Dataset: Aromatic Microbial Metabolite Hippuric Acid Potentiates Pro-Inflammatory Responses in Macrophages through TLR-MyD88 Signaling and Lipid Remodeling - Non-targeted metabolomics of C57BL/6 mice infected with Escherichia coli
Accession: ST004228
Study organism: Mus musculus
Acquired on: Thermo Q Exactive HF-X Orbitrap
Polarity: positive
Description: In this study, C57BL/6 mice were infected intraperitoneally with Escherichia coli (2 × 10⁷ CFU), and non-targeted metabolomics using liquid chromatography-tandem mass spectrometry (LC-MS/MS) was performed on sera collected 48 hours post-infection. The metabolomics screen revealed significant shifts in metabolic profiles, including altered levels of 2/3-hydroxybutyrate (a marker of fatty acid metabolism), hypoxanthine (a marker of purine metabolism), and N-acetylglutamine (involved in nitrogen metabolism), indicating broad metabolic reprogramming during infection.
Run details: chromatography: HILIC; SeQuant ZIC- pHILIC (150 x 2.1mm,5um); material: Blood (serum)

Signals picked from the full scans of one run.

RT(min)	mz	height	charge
7.11	151.097	4.8e6	-
7.11	714.469	2.1e5	-
7.11	109.065	1.9e5	-
7.11	114.089	1.4e5	-
7.13	284.295	1.3e5	-
7.17	141.114	5.1e6	-
7.17	151.097	4.5e6	-
7.17	122.085	8.2e5	-
7.19	122.082	2.3e6	-
7.19	212.090	1.2e6	-
7.19	212.090	1.2e6	-
7.21	194.080	1.1e5	-
7.23	88.076	5.3e6	-
7.23	121.065	1.1e5	-
7.24	152.128	4.1e6	-
7.24	554.058	1.3e5	-
7.26	217.107	4.4e6	-
7.26	59.061	2.4e6	-
7.28	123.097	1.5e6	-
7.28	165.127	1.5e5	-
7.28	114.094	1.4e5	-
7.28	316.069	1.3e5	-
7.30	77.091	4.4e6	-
7.30	121.081	3.1e6	-
7.30	59.068	1.6e5	-
7.32	88.076	5.0e6	-
7.32	134.118	5.5e5	-
7.32	126.104	1.4e5	-
7.34	122.073	3.8e5	-
7.34	553.059	1.7e5	-
7.36	122.076	2.4e5	-
7.36	166.108	2.1e5	-
7.38	195.123	3.3e6	-
7.38	282.147	1.6e6	1
7.38	121.088	1.1e6	-
7.38	712.068	2.7e5	-
7.38	121.693	1.2e5	-
7.39	75.076	3.4e6	-
7.39	200.062	2.4e5	-
7.39	710.071	1.7e5	-
7.39	122.478	1.4e5	-
7.39	499.057	1.3e5	-
7.39	74.072	1.2e5	-
7.39	120.078	1.2e5	-
7.41	124.097	3.5e6	-
7.41	83.061	9.2e5	-
7.41	707.077	3.5e5	-
7.41	181.038	2.2e5	-
7.41	157.170	2.1e5	-
7.41	118.123	1.4e5	-
7.41	178.108	1.3e5	-
7.41	207.175	1.1e5	-
7.43	224.129	4.1e6	-
7.43	212.091	1.4e6	-
7.43	121.088	1.2e6	-
7.43	171.169	8.4e5	-
7.43	338.051	6.9e5	-
7.43	336.054	3.0e5	-
7.43	716.062	2.5e5	-
7.43	444.057	2.4e5	-
7.43	163.111	2.2e5	-
7.43	203.184	1.3e5	-
7.45	59.061	2.3e6	-
7.45	709.074	1.5e6	-
7.45	179.041	5.4e5	-
7.45	721.056	2.5e5	-
7.45	160.134	1.6e5	-
7.45	607.061	1.1e5	-
7.47	177.044	6.7e5	-
7.47	285.047	4.6e5	-
7.47	283.050	2.7e5	-
7.47	342.045	2.2e5	-
7.47	212.118	1.5e5	-
7.47	289.041	1.4e5	-
7.47	555.056	1.4e5	-
7.47	551.062	1.3e5	-
7.49	717.062	1.6e6	1
7.49	552.061	2.0e5	-
7.49	393.051	1.9e5	-
7.49	88.064	1.8e5	-
7.49	448.051	1.3e5	-
7.51	713.068	4.0e6	1
7.51	711.071	3.1e6	-
7.51	340.048	5.9e5	-
7.51	287.044	3.5e5	-
7.51	446.054	2.1e5	-
7.51	391.054	2.0e5	-
7.51	185.129	1.6e5	-
7.53	165.055	1.2e5	-
7.53	114.089	1.1e5	-
7.56	313.984	1.4e6	-
7.56	122.087	8.4e5	-
7.56	148.097	3.9e5	-
7.56	312.987	3.7e5	-
7.56	193.159	1.5e5	-
7.58	53.023	1.4e6	-
7.58	225.132	5.6e5	-
7.58	333.173	4.4e5	-
7.58	80.948	2.3e5	-
7.58	157.086	1.7e5	-
7.58	192.123	1.4e5	-
7.58	156.139	1.4e5	-
7.58	394.047	1.1e5	-
7.60	151.097	4.6e6	-
7.60	195.123	3.4e6	-
7.60	168.123	2.6e6	-
7.60	256.166	5.3e5	-
7.60	244.118	4.6e5	-
7.60	210.080	2.0e5	-
7.60	104.046	1.7e5	-
7.60	215.103	1.4e5	-
7.60	117.102	1.4e5	-
7.60	126.092	1.2e5	-
7.60	339.346	1.1e5	-
7.62	152.128	4.2e6	-
7.62	315.159	1.4e6	-
7.62	423.184	5.9e5	-
7.62	104.068	3.4e5	-
7.62	246.134	2.7e5	-
7.62	245.150	2.0e5	-
7.62	282.279	1.8e5	-
7.64	193.095	2.1e5	-
7.64	53.274	1.2e5	-
7.66	171.150	1.3e6	-
7.66	105.068	3.0e5	-
7.66	126.067	2.1e5	-
7.66	100.112	1.8e5	-
7.66	234.186	1.6e5	-
7.68	86.060	2.9e6	-
7.68	64.103	5.1e5	-
7.68	143.071	1.4e5	-
7.69	171.181	8.4e5	-
7.69	170.520	4.9e5	-
7.69	226.108	4.4e5	-
7.69	111.067	3.7e5	-
7.69	262.144	3.1e5	-
7.69	292.036	2.4e5	-
7.69	144.066	2.0e5	-
7.69	277.200	1.9e5	-
7.71	212.099	2.4e6	-
7.71	171.154	1.4e6	-
7.71	156.072	4.6e5	-
7.71	168.139	2.3e5	-
7.73	195.123	4.0e6	-
7.73	171.175	3.0e6	-
7.73	171.176	1.9e6	-
7.73	171.183	1.8e6	-
7.73	171.162	1.7e6	-
7.73	171.822	9.4e5	-
7.73	136.105	6.5e5	-
7.73	162.113	5.6e5	-
7.73	85.029	4.2e5	-
7.73	69.137	4.1e5	-
7.73	68.129	3.7e5	-
7.73	116.107	3.3e5	-
7.73	173.137	3.0e5	-
7.73	125.108	3.0e5	-
7.73	610.185	2.8e5	-
7.73	219.175	2.8e5	-
7.73	169.087	2.5e5	-
7.73	174.149	2.3e5	-
7.73	98.071	1.7e5	-
7.75	168.124	2.8e6	-
7.75	463.147	2.9e5	-
7.75	147.081	2.5e5	-
7.77	111.148	2.6e6	-
7.77	66.115	4.1e5	-
7.77	445.166	3.2e5	-
7.77	88.051	3.1e5	-
7.77	105.070	2.2e5	-
7.77	131.107	2.1e5	-
7.77	416.028	1.6e5	-
7.79	172.167	3.7e6	1
7.79	145.100	2.9e6	-
7.79	103.039	1.9e6	-
7.79	250.051	7.4e5	-
7.79	104.069	5.3e5	-
7.79	176.092	4.7e5	-
7.79	400.245	3.2e5	-
7.79	64.102	2.9e5	-
7.79	104.062	2.9e5	-
7.79	66.115	2.5e5	-
7.79	164.137	1.6e5	-
7.81	224.129	5.0e6	-
7.81	194.118	2.0e6	-
7.81	171.153	1.6e6	-
7.81	212.090	1.4e6	-
7.81	142.123	2.5e5	-
7.81	185.129	1.9e5	-
7.81	183.138	1.9e5	-
7.81	68.129	1.8e5	-
7.81	220.191	1.7e5	-
7.83	192.103	3.7e5	-
7.83	214.102	3.1e5	-
7.83	111.056	3.1e5	-
7.83	198.113	2.3e5	-
7.83	183.079	1.9e5	-
7.83	98.060	1.9e5	-
7.83	87.064	1.7e5	-
7.84	59.061	3.0e6	-
7.84	222.113	5.9e5	-
7.84	100.040	2.3e5	-
7.84	112.076	1.3e5	-
7.86	98.078	1.4e6	-
7.86	192.103	6.0e5	-
7.86	295.172	3.1e5	-
7.86	103.087	2.7e5	-
7.86	129.065	2.6e5	-
7.86	220.183	2.5e5	-
7.86	58.065	2.5e5	-
7.86	53.274	1.4e5	-
7.88	195.123	3.4e6	-
7.88	127.076	2.3e6	-
7.88	53.023	1.7e6	-
7.88	212.102	1.2e6	-
7.88	101.070	1.2e6	-
7.88	212.069	4.3e5	-
7.88	228.124	2.7e5	-
7.88	430.241	2.4e5	-
7.88	446.120	1.8e5	-
7.88	226.181	1.5e5	-
7.88	177.128	1.4e5	-
7.88	114.067	1.1e5	-
7.90	130.068	4.9e6	-
7.90	156.075	2.2e6	-
7.90	91.054	1.7e6	-
7.90	383.210	6.6e5	-
7.90	403.197	6.6e5	-
7.90	194.113	6.0e5	-
7.90	181.123	2.4e5	-
7.90	169.127	2.4e5	-
7.90	233.135	2.1e5	-
7.90	177.113	1.7e5	-
7.90	126.073	1.5e5	-
7.90	227.128	1.3e5	-
7.90	157.170	1.3e5	-
7.90	218.103	1.2e5	-
7.92	144.097	7.9e5	-
7.92	236.073	4.6e5	-
7.92	270.086	3.5e5	-
7.92	212.077	2.2e5	-
7.92	193.115	1.7e5	-
7.92	182.082	1.3e5	-
7.94	59.061	3.2e6	-
7.94	214.100	1.2e6	-
7.94	212.120	4.3e5	-
7.94	192.088	2.0e5	-
7.94	139.051	2.0e5	-
7.94	123.056	1.4e5	-
7.96	136.076	1.6e5	-
7.96	98.072	1.6e5	-
7.96	69.070	1.3e5	-
7.98	172.067	3.6e6	-
7.98	99.056	2.2e5	-
7.98	251.186	1.5e5	-
7.98	154.044	1.5e5	-
7.98	207.134	1.1e5	-
8.00	173.081	1.8e6	-
8.00	173.165	3.3e5	-
8.00	160.097	2.4e5	-
8.00	101.071	1.6e5	-
8.00	219.196	1.3e5	-
8.01	61.040	2.3e6	-
8.01	171.064	1.5e5	-
8.01	174.063	1.4e5	-
8.01	146.118	1.3e5	-
8.01	232.191	1.2e5	-
8.03	159.066	2.3e5	-
8.03	122.078	2.0e5	-
8.03	210.113	1.7e5	-
8.03	117.103	1.4e5	-
8.03	138.113	1.4e5	-
8.05	234.077	4.4e6	-
8.05	190.108	4.3e6	-
8.05	156.073	7.6e5	-
8.05	139.119	5.9e5	-
8.05	212.121	4.7e5	-
8.05	212.079	2.6e5	-
8.05	212.114	2.5e5	-
8.05	108.045	1.5e5	-
8.05	208.155	1.2e5	-
8.05	284.295	1.2e5	-
8.05	279.232	1.2e5	-
8.05	260.129	1.1e5	-
8.07	107.075	2.0e5	-
8.07	464.144	1.9e5	-
8.07	205.069	1.1e5	-
8.09	104.069	5.2e5	-
8.09	104.077	2.8e5	-
8.09	104.079	2.6e5	-
8.09	109.081	1.5e5	-
8.09	215.103	1.5e5	-
8.09	121.065	1.4e5	-
8.11	168.123	2.5e6	-
8.11	212.091	1.2e6	-
8.13	190.108	3.6e6	-
8.13	333.169	3.5e5	-
8.13	89.035	1.2e5	-
8.13	213.124	1.2e5	-
8.15	217.107	4.6e6	-
8.15	151.097	4.2e6	-
8.15	86.060	3.0e6	-
8.15	199.097	1.3e5	-
8.15	264.160	1.2e5	-
8.15	155.129	1.1e5	-
8.17	59.061	3.1e6	-
8.17	212.071	4.5e5	-
8.17	118.123	3.1e5	-
8.17	200.059	2.2e5	-
8.17	137.025	1.3e5	-
8.17	339.346	1.3e5	-
8.17	122.070	1.2e5	-
8.18	234.077	4.7e6	1
8.18	146.981	5.2e5	-
8.18	212.080	1.7e5	-
8.18	256.264	1.3e5	-
8.18	178.108	1.2e5	-
8.20	195.123	2.9e6	-
8.20	342.203	5.1e5	-
8.20	158.082	3.5e5	-
8.20	104.079	2.4e5	-
8.20	83.086	1.9e5	-
8.20	126.092	1.4e5	-
8.20	429.089	1.3e5	-
8.20	240.171	1.1e5	-
8.22	224.129	3.4e6	-
8.22	212.101	1.2e6	-
8.22	106.075	2.9e5	-
8.22	144.139	1.5e5	-
8.22	114.094	1.4e5	-
8.24	212.107	2.2e5	-
8.26	91.054	1.9e6	-
8.26	261.121	3.2e5	-
8.26	326.378	1.6e5	-
8.26	218.139	1.1e5	-
8.28	130.159	2.2e6	-
8.28	176.092	4.6e5	-
8.28	193.095	2.1e5	-
8.30	111.056	2.2e5	-
8.32	234.078	4.4e6	-
8.32	61.040	2.3e6	-
8.32	63.091	1.4e6	-
8.32	212.119	2.8e5	-
8.32	131.071	1.1e5	-
8.34	177.128	1.1e5	-
8.35	151.097	3.6e6	-
8.35	105.074	3.2e6	-
8.35	212.090	1.2e6	-
8.35	194.103	2.4e5	-
8.35	202.108	1.4e5	-
8.35	154.073	1.3e5	-
8.35	225.124	1.3e5	-
8.35	240.153	1.1e5	-
8.37	212.091	1.2e6	-
8.39	168.123	2.5e6	-
8.39	125.060	1.4e5	-
8.41	134.081	2.9e5	-
8.41	212.996	1.5e5	-
8.41	193.144	1.4e5	-
8.41	102.055	1.4e5	-
8.41	211.200	1.2e5	-
8.41	193.159	1.2e5	-
8.41	195.138	1.2e5	-
8.41	352.909	1.2e5	-
8.43	53.024	1.0e6	-
8.43	174.160	2.0e5	-
8.43	182.191	1.7e5	-
8.43	392.288	1.2e5	-
8.45	199.201	1.6e6	1
8.47	104.063	2.5e5	-
8.47	104.080	2.2e5	-
8.47	212.108	1.7e5	-
8.47	312.987	1.2e5	-
8.49	171.169	1.9e6	-
8.49	122.084	7.7e5	-
8.49	149.129	3.9e5	-
8.49	129.066	2.3e5	-
8.49	156.052	1.6e5	-
8.49	60.081	1.1e5	-
8.51	130.159	3.2e6	-
8.51	446.120	1.5e5	-
8.51	212.076	1.4e5	-
8.51	143.071	1.2e5	-
8.52	105.074	2.6e6	-
8.52	202.069	1.2e5	-
8.54	59.061	3.5e6	-
8.54	219.196	1.1e5	-
8.56	62.088	1.5e5	-
8.58	78.067	2.9e6	-
8.58	336.164	1.7e5	-
8.58	162.076	1.4e5	-
8.58	227.201	1.4e5	-
8.60	141.114	4.2e6	-
8.60	190.108	3.5e6	-
8.60	169.040	3.2e5	-
8.60	147.058	1.7e5	-
8.62	130.159	3.6e6	-
8.62	124.073	2.3e6	-
8.62	102.128	9.1e5	-
8.62	124.079	4.9e5	-
